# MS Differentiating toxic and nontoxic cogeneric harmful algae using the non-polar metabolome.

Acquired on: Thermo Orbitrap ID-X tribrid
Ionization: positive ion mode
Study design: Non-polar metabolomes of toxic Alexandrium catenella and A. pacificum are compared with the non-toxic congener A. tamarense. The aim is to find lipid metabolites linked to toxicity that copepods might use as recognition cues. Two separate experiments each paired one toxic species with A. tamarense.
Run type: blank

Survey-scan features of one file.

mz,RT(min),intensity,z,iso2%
1020.740,1.97,1.7e5,1,-
706.510,1.97,1.7e5,1,-
397.295,1.97,1.4e5,-,-
463.303,1.97,1.4e5,-,-
372.347,1.97,1.3e5,-,-
511.882,1.97,1.3e5,-,-
484.436,1.97,1.0e5,1,-
824.573,1.97,8.0e4,-,-
468.405,1.97,7.0e4,-,-
515.424,1.97,6.2e4,-,-
398.326,1.98,5.0e5,1,-
370.295,1.98,3.7e5,1,-
228.232,1.98,3.3e5,1,-
325.358,1.98,3.1e5,1,-
419.277,1.98,2.9e5,1,-
834.615,1.98,2.3e5,1,11
948.683,1.98,1.9e5,1,-
556.406,1.98,1.6e5,2,-
375.251,1.98,1.4e5,1,-
440.373,1.98,1.4e5,-,-
578.419,1.98,1.0e5,2,-
498.415,1.98,1.0e5,1,-
328.321,1.98,8.0e4,-,-
470.351,1.98,7.5e4,-,-
573.408,1.98,7.2e4,2,-
551.395,1.98,7.0e4,-,-
868.599,1.98,6.9e4,-,-
896.631,1.98,6.2e4,1,-
596.488,1.98,4.9e4,-,-
790.589,1.99,3.5e5,1,15
662.484,1.99,1.8e5,1,-
878.641,1.99,1.3e5,1,-
507.369,1.99,9.9e4,-,-
922.667,1.99,9.1e4,-,-
529.382,1.99,6.3e4,2,-
615.455,1.99,5.0e4,-,-
852.604,2.00,9.1e4,-,-
502.353,2.00,8.5e4,-,-
350.290,2.00,4.5e5,1,-
378.321,2.00,3.7e5,-,-
692.494,2.00,1.6e5,1,-
736.521,2.00,1.2e5,-,-
814.619,2.00,1.1e5,-,-
780.547,2.00,1.0e5,1,-
420.368,2.00,9.9e4,-,-
746.563,2.01,5.1e5,1,-
618.458,2.01,2.7e5,1,-
808.578,2.01,1.9e5,1,-
864.626,2.01,1.3e5,-,-
908.652,2.01,8.7e4,-,-
441.330,2.01,8.2e4,-,-
485.356,2.01,8.1e4,2,-
463.343,2.01,7.4e4,-,-
490.374,2.01,6.9e4,-,-
436.306,2.01,6.7e4,-,-
952.678,2.01,4.9e4,-,-
548.408,2.02,2.7e5,2,-
332.964,2.02,2.3e5,-,-
1078.782,2.02,2.0e5,1,-
648.468,2.02,1.9e5,1,-
1152.819,2.02,5.4e4,-,-
492.368,2.03,2.6e5,1,-
776.573,2.03,2.6e5,1,-
574.431,2.03,2.4e5,1,-
820.599,2.03,2.1e5,1,-
480.157,2.03,2.0e5,1,-
485.113,2.03,1.9e5,-,-
585.426,2.03,1.3e5,2,-
341.353,2.03,1.2e5,-,-
506.384,2.03,1.1e5,-,-
426.405,2.03,1.1e5,-,-
223.064,2.03,9.1e4,-,-
512.380,2.03,8.9e4,2,-
902.548,2.03,7.0e4,-,-
907.503,2.03,6.9e4,-,-
356.909,2.03,6.8e4,-,-
286.310,2.03,6.0e4,-,-
381.242,2.03,6.0e4,-,-
455.384,2.03,4.9e4,-,-
463.131,2.04,5.2e5,1,19
732.547,2.04,3.4e5,1,-
560.416,2.04,2.8e5,-,-
450.321,2.04,2.3e5,1,-
371.101,2.04,1.9e5,-,-
764.552,2.04,1.6e5,1,-
464.130,2.04,1.6e5,-,-
1006.725,2.04,1.5e5,1,-
445.120,2.04,1.3e5,1,-
297.082,2.04,1.2e5,-,-
607.440,2.04,1.2e5,2,-
728.516,2.04,8.2e4,-,-
499.429,2.04,7.4e4,-,-
646.453,2.04,5.8e4,-,-
598.489,2.04,5.7e4,-,-
496.384,2.04,5.6e4,-,-
737.524,2.04,5.2e4,-,-
554.463,2.05,1.3e5,1,-
494.384,2.05,8.8e4,-,-
530.420,2.05,8.5e4,-,-
568.494,2.05,7.1e4,-,-
507.387,2.05,7.1e4,-,-
540.411,2.05,5.7e4,-,-
430.353,2.05,5.2e4,-,-
688.521,2.06,4.4e5,1,-
720.526,2.06,2.7e5,1,-
604.442,2.06,1.9e5,1,-
377.326,2.06,1.8e5,-,-
684.489,2.06,1.6e5,-,-
251.047,2.06,1.3e5,-,-
408.230,2.06,1.1e5,-,-
464.292,2.06,1.1e5,-,-
508.457,2.06,9.0e4,1,-
554.478,2.06,7.1e4,1,-
910.646,2.06,6.8e4,1,-
540.903,2.06,6.6e4,-,-
468.290,2.06,5.9e4,-,-
405.221,2.06,5.7e4,-,-
486.415,2.06,5.6e4,-,-
628.463,2.06,5.3e4,-,-
437.345,2.06,5.2e4,-,-
472.400,2.06,5.1e4,-,-
439.382,2.07,3.1e5,-,-
502.316,2.07,1.8e5,1,-
472.363,2.07,1.8e5,-,-
530.405,2.07,1.6e5,-,-
450.277,2.07,1.4e5,-,-
485.290,2.07,1.2e5,-,-
500.395,2.07,1.1e5,-,-
487.361,2.07,1.1e5,-,-
572.395,2.07,1.1e5,-,-
466.425,2.07,7.7e4,-,-
507.272,2.07,7.3e4,-,-
354.386,2.07,7.0e4,-,-
602.427,2.07,6.5e4,-,-
480.441,2.07,6.3e4,-,-
465.379,2.07,5.7e4,-,-
544.421,2.07,5.1e4,-,-
412.342,2.07,5.1e4,-,-
466.410,2.08,5.0e5,1,-
510.436,2.08,2.7e5,1,30
676.500,2.08,2.5e5,1,-
614.447,2.08,2.2e5,2,-
640.463,2.08,2.1e5,1,-
516.390,2.08,2.0e5,1,-
395.356,2.08,1.6e5,-,-
472.447,2.08,1.1e5,-,-
477.354,2.08,8.5e4,-,-
368.316,2.08,8.4e4,-,-
456.368,2.08,8.4e4,-,-
486.463,2.08,7.6e4,-,-
673.497,2.08,7.3e4,-,-
385.343,2.09,3.6e5,1,-
377.326,2.09,3.5e5,1,-
577.429,2.09,3.1e5,2,-
1136.824,2.09,2.0e5,1,-
541.400,2.09,1.7e5,2,-
443.334,2.09,1.4e5,1,-
492.324,2.09,1.3e5,1,-
636.461,2.09,1.3e5,2,-
421.352,2.09,1.3e5,-,-
325.358,2.09,1.2e5,-,-
428.316,2.09,1.1e5,-,-
866.620,2.09,1.0e5,1,-
540.462,2.09,8.1e4,-,-
457.436,2.09,6.4e4,-,-
478.447,2.09,5.3e4,-,-
663.523,2.10,4.0e5,1,12
649.507,2.10,3.8e5,1,-
576.418,2.10,2.8e5,1,-
399.308,2.10,2.0e5,-,-
1064.767,2.10,1.4e5,1,-
800.604,2.10,1.4e5,1,-
486.423,2.10,1.4e5,-,-
677.538,2.10,1.3e5,1,-
672.526,2.10,1.1e5,-,-
329.328,2.10,6.2e4,-,-
522.473,2.10,6.1e4,-,-
730.568,2.10,6.0e4,-,-
475.297,2.10,5.9e4,-,-
488.325,2.10,5.1e4,-,-
378.358,2.11,3.8e5,1,-
632.473,2.11,3.3e5,1,-
520.355,2.11,3.3e5,1,-
307.272,2.11,2.9e5,-,-
355.282,2.11,2.1e5,-,-
596.437,2.11,2.0e5,-,-
822.594,2.11,1.6e5,1,-
486.379,2.11,1.5e5,-,-
392.314,2.11,1.3e5,-,-
561.417,2.11,1.0e5,-,-
414.298,2.11,9.7e4,-,-
340.369,2.11,8.9e4,-,-
906.636,2.11,8.0e4,-,-
384.311,2.11,6.5e4,-,-
355.332,2.11,6.5e4,-,-
526.447,2.11,6.2e4,-,-
324.290,2.11,5.8e4,-,-
216.923,2.11,5.2e4,-,-
635.467,2.12,2.7e5,-,-
406.280,2.12,2.2e5,-,-
658.542,2.12,2.2e5,1,-
350.327,2.12,2.1e5,-,-
366.384,2.12,2.1e5,-,-
540.447,2.12,1.9e5,1,-
862.610,2.12,1.8e5,1,-
778.568,2.12,1.7e5,1,-
416.373,2.12,1.7e5,-,-
428.337,2.12,1.6e5,1,-
452.337,2.12,1.6e5,-,-
628.500,2.12,1.4e5,-,-
647.341,2.12,1.4e5,-,-
274.274,2.12,1.3e5,-,-
708.457,2.12,1.0e5,-,-
702.518,2.12,8.4e4,-,-
429.261,2.12,8.2e4,-,-
480.426,2.12,7.8e4,-,-
554.389,2.12,6.8e4,-,-
760.578,2.12,5.0e4,-,-
596.489,2.12,5.0e4,-,-
365.248,2.12,4.7e5,1,-
606.450,2.12,3.7e5,2,-
496.421,2.12,3.5e5,1,-
818.584,2.12,3.5e5,1,-
376.319,2.12,2.7e5,-,-
333.300,2.12,1.8e5,1,-
429.319,2.12,1.7e5,-,-
584.473,2.12,1.7e5,1,-
455.414,2.12,1.7e5,-,-
415.389,2.12,1.6e5,1,-
676.553,2.12,1.3e5,-,-
309.326,2.12,1.3e5,-,-
383.204,2.12,1.3e5,-,-
691.367,2.12,1.2e5,-,-
664.430,2.12,1.2e5,-,-
494.442,2.12,1.1e5,-,-
323.342,2.12,1.1e5,-,-
968.664,2.12,7.9e4,-,-
529.458,2.12,6.0e4,-,-
429.405,2.12,5.1e4,-,-
474.358,2.12,5.1e4,-,-
958.610,2.13,5.2e5,1,14
502.389,2.13,4.7e5,1,-
336.326,2.13,4.5e5,1,-
450.415,2.13,4.5e5,1,-
456.069,2.13,3.7e5,1,-
464.431,2.13,2.4e5,1,-
356.114,2.13,2.2e5,-,-
1194.866,2.13,2.1e5,1,-
604.364,2.13,2.0e5,1,-
588.447,2.13,1.7e5,1,-
407.337,2.13,1.7e5,-,-
552.411,2.13,1.6e5,-,-
665.482,2.13,1.5e5,2,-
506.384,2.13,1.2e5,-,-
501.369,2.13,1.1e5,-,-
473.395,2.13,1.1e5,-,-
589.327,2.13,1.1e5,-,-
924.638,2.13,1.1e5,-,-
386.378,2.13,8.2e4,-,-
398.374,2.13,6.0e4,-,-
398.363,2.13,5.2e4,-,-
385.292,2.14,4.6e5,1,-
468.441,2.14,2.9e5,1,-
643.468,2.14,2.2e5,2,-
482.457,2.14,1.8e5,1,-
734.542,2.14,1.7e5,-,-
1000.657,2.14,1.5e5,1,-
575.312,2.14,1.4e5,-,-
878.641,2.14,1.4e5,-,-
426.394,2.14,1.4e5,-,-
504.426,2.14,1.2e5,-,-
957.589,2.14,1.1e5,-,-
570.421,2.14,9.5e4,-,-
1122.809,2.14,9.3e4,1,-
381.336,2.14,8.4e4,-,-
257.259,2.14,8.1e4,-,-
629.503,2.14,8.0e4,-,-
924.662,2.14,6.3e4,-,-
326.305,2.14,5.5e4,-,-
406.389,2.15,4.7e5,-,-
674.445,2.15,2.1e5,1,-
880.612,2.15,1.5e5,-,-
551.457,2.15,1.4e5,1,-
413.392,2.15,1.2e5,-,-
558.337,2.15,1.1e5,-,-
420.405,2.15,9.8e4,-,-
880.635,2.15,7.9e4,1,-
436.400,2.15,7.6e4,-,-
788.610,2.15,7.4e4,-,-
595.306,2.15,6.7e4,-,-
397.379,2.16,3.4e5,1,-
468.145,2.16,2.5e5,1,-
512.292,2.16,2.0e5,1,-
456.230,2.16,1.4e5,-,-
297.240,2.16,1.3e5,-,-
411.172,2.16,1.2e5,-,-
573.324,2.16,1.2e5,-,-
714.536,2.16,1.2e5,-,-
508.384,2.16,1.2e5,-,-
670.510,2.16,9.9e4,-,-
659.769,2.16,5.9e4,-,-
427.426,2.16,5.3e4,-,-
635.471,2.17,3.3e5,2,-
498.277,2.17,2.6e5,1,-
374.303,2.17,2.2e5,1,-
690.515,2.17,2.2e5,1,-
672.489,2.17,2.1e5,2,-
275.258,2.17,2.1e5,-,-
681.343,2.17,1.9e5,-,-
694.502,2.17,1.9e5,2,-
836.586,2.17,1.9e5,1,-
374.378,2.17,1.8e5,-,-
498.452,2.17,1.5e5,-,-
836.610,2.17,1.2e5,-,-
1252.908,2.17,1.2e5,1,-
396.359,2.17,1.0e5,-,-
914.597,2.17,8.8e4,2,-
647.435,2.17,8.3e4,-,-
410.375,2.17,8.2e4,-,-
225.209,2.17,7.3e4,-,-
335.294,2.17,6.9e4,-,-
936.610,2.17,6.8e4,2,-
616.490,2.17,6.7e4,-,-
413.410,2.17,5.2e4,-,-
627.966,2.17,4.9e4,-,-
453.441,2.18,3.9e5,1,-
746.563,2.18,3.6e5,1,-
626.484,2.18,2.5e5,1,-
659.287,2.18,2.5e5,1,-
710.395,2.18,2.4e5,1,-
703.540,2.18,1.9e5,-,-
792.560,2.18,1.6e5,1,-
358.368,2.18,1.6e5,-,-
752.442,2.18,1.5e5,-,-
861.507,2.18,1.2e5,-,-
939.524,2.18,1.2e5,-,-
847.492,2.18,1.0e5,-,-
450.322,2.18,1.0e5,-,-
892.584,2.18,9.8e4,2,-
456.405,2.18,7.8e4,-,-
769.510,2.18,7.4e4,-,-
925.508,2.18,7.1e4,-,-
353.389,2.19,4.7e5,-,-
582.458,2.19,3.4e5,1,-
559.382,2.19,1.9e5,-,-
399.377,2.19,1.6e5,-,-
173.448,2.19,1.4e5,-,-
723.524,2.19,1.3e5,2,-
1180.850,2.19,1.3e5,-,-
599.442,2.19,1.2e5,-,-
425.287,2.19,8.8e4,-,-
464.358,2.19,7.7e4,-,-
490.410,2.19,7.6e4,-,-
492.390,2.19,7.2e4,-,-
544.421,2.19,6.7e4,-,-
225.196,2.19,5.1e4,-,-
369.348,2.20,4.2e5,1,-
538.431,2.20,3.5e5,1,-
456.452,2.20,2.9e5,1,-
470.468,2.20,2.1e5,1,-
826.545,2.20,1.8e5,2,-
804.532,2.20,1.8e5,2,-
870.571,2.20,1.6e5,2,-
848.558,2.20,1.6e5,2,-
420.332,2.20,1.5e5,-,-
782.519,2.20,1.4e5,2,-
646.489,2.20,1.3e5,-,-
1310.950,2.20,1.1e5,1,-
397.415,2.20,1.0e5,-,-
448.363,2.20,1.0e5,-,-
792.583,2.20,1.0e5,-,-
716.479,2.20,8.7e4,-,-
335.279,2.20,6.7e4,-,-
538.483,2.20,6.2e4,-,-
396.332,2.20,5.5e4,-,-
664.492,2.21,3.1e5,2,-
748.534,2.21,2.6e5,1,-
515.355,2.21,2.2e5,1,-
701.510,2.21,1.9e5,2,-
846.651,2.21,8.7e4,-,-
1238.892,2.21,8.1e4,-,-
667.977,2.21,7.3e4,-,-
516.290,2.21,6.9e4,-,-
364.936,2.21,6.7e4,-,-
359.371,2.21,6.1e4,-,-
894.652,2.21,5.9e4,-,-
580.478,2.21,5.4e4,-,-
471.329,2.22,4.7e5,1,-
571.461,2.22,2.7e5,-,-
552.499,2.22,1.8e5,-,-
536.452,2.22,1.6e5,-,-
760.506,2.22,1.5e5,2,-
628.463,2.22,1.3e5,2,-
327.301,2.22,1.2e5,-,-
439.382,2.22,1.2e5,-,-
738.492,2.22,1.2e5,2,-
520.400,2.22,1.1e5,-,-
515.442,2.22,8.5e4,-,-
534.415,2.22,7.0e4,-,-
478.353,2.22,6.9e4,-,-
